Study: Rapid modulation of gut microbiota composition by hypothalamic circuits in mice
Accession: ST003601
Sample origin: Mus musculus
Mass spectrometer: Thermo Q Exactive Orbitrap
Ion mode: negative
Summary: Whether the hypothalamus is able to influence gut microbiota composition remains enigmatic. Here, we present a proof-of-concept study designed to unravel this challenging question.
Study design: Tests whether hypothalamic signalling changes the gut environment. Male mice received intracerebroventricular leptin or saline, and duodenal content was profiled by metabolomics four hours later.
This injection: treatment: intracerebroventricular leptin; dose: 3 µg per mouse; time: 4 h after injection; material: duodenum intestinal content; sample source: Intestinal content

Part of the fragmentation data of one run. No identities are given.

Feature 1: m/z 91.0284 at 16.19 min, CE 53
[[82.9062, 94] | [76.2506, 99] | [75.6578, 93] | [53.0763, 100] | [51.6912, 88]]

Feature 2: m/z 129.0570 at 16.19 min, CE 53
[[112.9784, 38] | [91.9899, 43] | [88.9252, 35] | [84.9437, 100]]

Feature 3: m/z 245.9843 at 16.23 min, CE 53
[[184.3767, 2] | [150.3304, 2] | [117.4808, 2] | [91.9892, 3] | [61.9883, 100]]

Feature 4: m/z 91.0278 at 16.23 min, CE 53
[[74.3847, 100]]

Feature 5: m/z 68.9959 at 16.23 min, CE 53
[[59.2357, 100] | [55.3181, 77] | [50.4854, 73]]

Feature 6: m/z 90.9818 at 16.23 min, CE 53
[[78.4060, 97] | [69.8927, 93] | [60.2185, 100]]

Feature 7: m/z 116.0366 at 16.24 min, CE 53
[[112.4045, 87] | [109.1062, 72] | [107.9790, 100] | [106.5525, 80] | [106.2115, 80] | [67.2816, 68] | [62.3549, 73] | [59.7252, 69] | [57.8932, 66] | [53.5714, 61]]

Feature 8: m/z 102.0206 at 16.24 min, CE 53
[[100.4965, 89] | [89.2454, 93] | [84.7339, 97] | [80.1373, 100] | [74.0150, 92] | [61.8284, 79] | [56.1282, 81]]

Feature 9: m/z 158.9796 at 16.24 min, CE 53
[[156.6120, 52] | [130.9850, 74] | [102.9899, 100] | [93.8403, 46] | [93.4049, 50] | [91.9904, 58] | [84.3571, 48]]

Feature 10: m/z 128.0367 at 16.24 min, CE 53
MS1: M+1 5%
[[112.0134, 36] | [91.9905, 37] | [84.9439, 100] | [66.9841, 24]]

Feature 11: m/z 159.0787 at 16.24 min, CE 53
[[116.6298, 55] | [102.9898, 100] | [91.9929, 58] | [87.6883, 51] | [86.3644, 53] | [79.4491, 50] | [66.1465, 50] | [60.9945, 51] | [55.1990, 49] | [53.7763, 45] | [53.4041, 46]]

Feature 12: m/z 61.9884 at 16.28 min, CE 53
[[61.9884, 100]]

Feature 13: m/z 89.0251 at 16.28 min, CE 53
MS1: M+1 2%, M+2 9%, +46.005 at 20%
[[89.0252, 100] | [85.1471, 2] | [84.6108, 2] | [77.2042, 2] | [71.0141, 3] | [65.7819, 2]]

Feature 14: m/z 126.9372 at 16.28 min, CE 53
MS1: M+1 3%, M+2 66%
[[112.5839, 15] | [98.9683, 17] | [82.9464, 100] | [77.6585, 15] | [56.4300, 16] | [56.2064, 12] | [51.8226, 16]]

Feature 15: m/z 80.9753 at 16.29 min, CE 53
[[64.4229, 100] | [55.7038, 84] | [55.2474, 84]]

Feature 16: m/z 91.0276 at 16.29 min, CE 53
[[85.6379, 100] | [71.7903, 91] | [61.8317, 99] | [53.2238, 89] | [51.2259, 93]]

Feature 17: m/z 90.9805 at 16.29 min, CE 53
[[89.0835, 95] | [76.7361, 95] | [71.4558, 98] | [52.7048, 92] | [52.6847, 100]]

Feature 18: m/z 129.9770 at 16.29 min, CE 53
[[98.0458, 10] | [91.9898, 10] | [74.8957, 7] | [61.9883, 100] | [54.9367, 7]]

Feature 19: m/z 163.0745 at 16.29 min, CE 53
[[147.0473, 88] | [135.0621, 100] | [133.7465, 92] | [118.9151, 99] | [110.6466, 86] | [78.3765, 77] | [59.5407, 86] | [56.7013, 73] | [53.5759, 71] | [50.8898, 67]]

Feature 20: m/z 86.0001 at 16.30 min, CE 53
[[86.0003, 100] | [72.9707, 27] | [69.3857, 30] | [64.8016, 25] | [63.3512, 26] | [54.0963, 25]]

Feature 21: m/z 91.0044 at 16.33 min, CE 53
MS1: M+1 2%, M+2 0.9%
[[87.9408, 100]]

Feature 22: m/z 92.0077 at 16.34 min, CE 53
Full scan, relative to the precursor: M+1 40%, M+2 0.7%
[[52.6630, 100]]

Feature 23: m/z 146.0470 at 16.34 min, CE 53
[[102.0572, 80] | [99.0231, 67] | [91.9904, 79] | [76.9821, 46] | [61.9886, 100]]

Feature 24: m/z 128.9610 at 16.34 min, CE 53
[[105.7798, 29] | [91.9928, 78] | [91.2328, 28] | [84.9437, 100] | [69.3455, 26] | [58.2099, 25]]

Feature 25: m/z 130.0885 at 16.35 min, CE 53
[[126.6203, 10] | [108.2986, 9] | [102.7267, 12] | [91.4616, 10] | [88.0409, 21] | [85.2426, 8] | [74.5251, 11] | [68.1165, 10] | [61.9883, 100] | [60.1275, 8] | [54.2090, 10]]

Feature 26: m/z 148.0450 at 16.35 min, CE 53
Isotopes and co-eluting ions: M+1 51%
[[110.8652, 88] | [92.9014, 85] | [91.9904, 100] | [71.0579, 74] | [59.9105, 71]]

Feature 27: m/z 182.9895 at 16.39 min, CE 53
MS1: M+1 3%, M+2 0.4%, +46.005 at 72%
[[112.9871, 24] | [68.9958, 100]]

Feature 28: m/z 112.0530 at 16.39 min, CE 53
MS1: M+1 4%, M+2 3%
[[112.0531, 100] | [91.9895, 5] | [90.9550, 4] | [81.6706, 4] | [62.6282, 4] | [57.1582, 3]]

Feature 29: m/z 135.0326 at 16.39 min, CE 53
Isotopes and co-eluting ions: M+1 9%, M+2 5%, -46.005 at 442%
[[135.0328, 87] | [92.0263, 100] | [91.9887, 10] | [89.0252, 28] | [66.0097, 12] | [65.0145, 45] | [54.9232, 10]]

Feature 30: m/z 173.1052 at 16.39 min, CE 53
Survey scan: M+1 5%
[[154.9486, 14] | [131.0840, 100] | [99.9859, 8] | [60.8915, 8] | [53.9728, 6]]

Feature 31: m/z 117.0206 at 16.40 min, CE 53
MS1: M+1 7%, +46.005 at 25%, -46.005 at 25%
[[117.0209, 35] | [104.6645, 13] | [103.3945, 17] | [73.0297, 100] | [52.1372, 10]]

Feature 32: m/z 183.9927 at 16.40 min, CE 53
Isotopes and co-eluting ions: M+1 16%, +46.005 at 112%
[[113.9904, 21] | [91.9924, 11] | [80.8961, 12] | [75.0449, 13] | [69.9993, 60] | [68.9959, 100] | [62.0630, 10]]

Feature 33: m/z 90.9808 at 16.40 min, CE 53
[[88.7558, 80] | [81.2694, 100] | [57.5056, 74]]

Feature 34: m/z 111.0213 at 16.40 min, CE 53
[[111.0214, 100] | [83.9886, 31] | [78.9598, 55] | [50.9260, 29]]

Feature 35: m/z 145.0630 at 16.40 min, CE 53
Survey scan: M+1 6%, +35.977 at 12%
[[109.2470, 100] | [89.8744, 84] | [64.3724, 96] | [61.1428, 90] | [60.0106, 71]]

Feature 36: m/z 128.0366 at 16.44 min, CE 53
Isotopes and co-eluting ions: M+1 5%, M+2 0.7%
[[128.0368, 100] | [110.6877, 7] | [75.1726, 6] | [61.9647, 5]]

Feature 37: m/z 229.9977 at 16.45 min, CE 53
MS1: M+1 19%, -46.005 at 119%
[[113.9901, 14] | [112.9869, 12] | [69.9993, 28] | [68.9958, 100] | [68.9047, 8]]

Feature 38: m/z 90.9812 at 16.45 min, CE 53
[[74.8711, 93] | [70.4632, 100] | [65.8169, 84] | [53.7004, 79] | [50.8976, 75]]

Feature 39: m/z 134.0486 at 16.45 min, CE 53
[[134.0487, 100] | [129.1629, 24] | [116.0085, 23] | [107.0378, 55] | [91.9943, 25] | [91.9890, 36]]

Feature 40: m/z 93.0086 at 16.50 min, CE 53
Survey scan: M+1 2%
[[86.9751, 100] | [83.5030, 98] | [79.2441, 92] | [67.4798, 85] | [65.0146, 86] | [52.1833, 83]]

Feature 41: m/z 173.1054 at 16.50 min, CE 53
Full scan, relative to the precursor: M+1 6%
[[132.0876, 100] | [131.0840, 38] | [128.0377, 24] | [108.9623, 21] | [91.9910, 28] | [87.0178, 23] | [71.1046, 24] | [61.9884, 91]]

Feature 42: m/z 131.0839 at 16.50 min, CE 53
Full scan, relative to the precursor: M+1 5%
[[127.9941, 96] | [91.9910, 100] | [85.1173, 77] | [75.9179, 82]]

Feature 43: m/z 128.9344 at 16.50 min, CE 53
[[91.9922, 69] | [84.9438, 100] | [66.4945, 28] | [63.2839, 22] | [59.6493, 23] | [51.1294, 23] | [51.1233, 22]]

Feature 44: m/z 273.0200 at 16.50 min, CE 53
[[261.9935, 23] | [234.0738, 21] | [178.8918, 24] | [91.9908, 24] | [89.0253, 27] | [70.9384, 19] | [68.9958, 100]]

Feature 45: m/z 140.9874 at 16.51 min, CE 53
[[121.5617, 20] | [91.9912, 100] | [71.3522, 19] | [56.7342, 16] | [56.5038, 17] | [50.5109, 17]]

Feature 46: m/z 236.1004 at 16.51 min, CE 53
[[91.9904, 18] | [82.9744, 12] | [61.9883, 100] | [61.2681, 14]]

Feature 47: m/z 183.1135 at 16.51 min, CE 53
[[112.9871, 21] | [68.9959, 100]]

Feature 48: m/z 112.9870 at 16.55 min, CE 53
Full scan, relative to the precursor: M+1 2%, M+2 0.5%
[[112.9875, 3] | [91.9908, 2] | [68.9958, 100]]

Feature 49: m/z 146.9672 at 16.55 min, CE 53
[[61.9883, 100]]

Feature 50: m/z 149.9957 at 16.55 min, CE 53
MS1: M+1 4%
[[131.3615, 95] | [110.8437, 98] | [108.9418, 87] | [103.5193, 100] | [100.4871, 88] | [77.6222, 93] | [75.5530, 87]]

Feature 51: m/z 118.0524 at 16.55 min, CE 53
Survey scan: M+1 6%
[[91.9928, 38] | [74.0253, 100] | [72.0097, 50] | [62.3207, 27] | [58.4842, 29] | [57.6553, 27] | [55.0885, 34] | [50.5107, 26] | [50.0878, 26]]

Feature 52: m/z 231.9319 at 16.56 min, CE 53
[[178.0423, 44] | [169.3691, 40] | [161.8696, 43] | [147.7351, 44] | [146.6992, 39] | [137.4813, 43] | [109.3865, 42] | [99.9268, 100] | [96.2154, 36] | [86.6911, 38] | [73.8672, 33] | [67.2433, 33]]

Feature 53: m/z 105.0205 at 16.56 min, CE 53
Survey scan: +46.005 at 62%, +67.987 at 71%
[[96.6628, 18] | [88.5089, 18] | [86.6870, 21] | [59.6385, 19] | [59.3401, 16] | [59.0138, 100] | [57.8933, 15] | [51.5245, 15]]

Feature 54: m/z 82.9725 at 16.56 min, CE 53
[[80.0001, 80] | [72.7490, 81] | [62.5765, 100]]

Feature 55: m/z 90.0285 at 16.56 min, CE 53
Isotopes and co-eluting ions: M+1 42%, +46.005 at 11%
[[90.0285, 100] | [85.9480, 50] | [75.5910, 41]]

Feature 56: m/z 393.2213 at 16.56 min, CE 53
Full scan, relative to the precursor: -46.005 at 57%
[[183.0590, 24] | [131.0836, 40] | [102.0026, 24] | [91.9906, 100] | [83.0361, 22] | [62.0149, 24] | [60.0141, 21]]

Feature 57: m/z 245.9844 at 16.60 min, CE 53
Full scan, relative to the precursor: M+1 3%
[[96.8803, 3] | [91.9913, 6] | [61.9883, 100] | [60.9832, 2]]

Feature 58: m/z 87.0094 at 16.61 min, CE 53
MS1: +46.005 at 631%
[[87.0088, 99] | [64.1189, 100]]

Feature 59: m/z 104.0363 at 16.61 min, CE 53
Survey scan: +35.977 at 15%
[[101.9403, 50] | [91.9892, 51] | [74.0249, 100] | [73.9989, 46] | [72.0094, 88]]

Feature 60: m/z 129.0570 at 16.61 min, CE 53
[[124.8597, 37] | [91.9928, 37] | [84.9437, 100] | [53.0007, 29]]
